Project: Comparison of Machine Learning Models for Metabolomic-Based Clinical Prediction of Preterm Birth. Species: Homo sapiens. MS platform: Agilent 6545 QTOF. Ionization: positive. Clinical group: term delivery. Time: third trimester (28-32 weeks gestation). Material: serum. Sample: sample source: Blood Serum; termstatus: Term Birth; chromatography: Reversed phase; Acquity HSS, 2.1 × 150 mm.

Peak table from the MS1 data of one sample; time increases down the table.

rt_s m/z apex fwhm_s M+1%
581 140.068 1.7e3 2 -
582 579.365 6.8e2 14 -
582 255.193 2.4e3 6 16
582 855.563 1.5e3 11 46
582 627.297 1.6e3 6 -
582 303.646 7.6e2 5 -
582 600.279 7.3e2 6 -
583 558.293 1.4e3 4 -
583 289.631 1.2e3 6 34
583 200.201 9.8e2 4 -
583 548.298 9.0e2 4 61
583 610.307 3.2e3 4 26
583 288.633 2.7e3 6 35
583 801.986 2.5e3 3 89
583 798.977 1.2e3 3 78
583 550.302 8.1e2 4 59
583 563.312 5.3e2 5 -
583 287.633 2.0e3 5 23
583 287.131 1.9e3 6 24
583 604.291 1.4e3 6 31
583 546.796 9.2e2 4 90
583 271.658 5.3e2 6 -
584 559.296 7.3e2 4 -
584 619.256 7.0e2 6 -
584 813.986 8.6e2 3 91
584 560.297 5.5e2 4 -
584 812.540 1.2e3 10 24
584 567.370 6.5e2 10 -
585 291.647 4.1e3 5 -
585 551.312 1.7e3 4 59
585 575.885 1.4e3 14 -
585 972.575 1.2e3 3 59
585 448.289 5.4e2 4 -
585 806.581 7.1e2 10 -
585 300.633 5.4e2 5 -
586 811.537 3.6e3 9 -
586 628.297 5.6e2 6 -
586 140.068 1.9e3 5 -
586 292.148 1.2e3 6 -
586 233.192 6.5e2 4 -
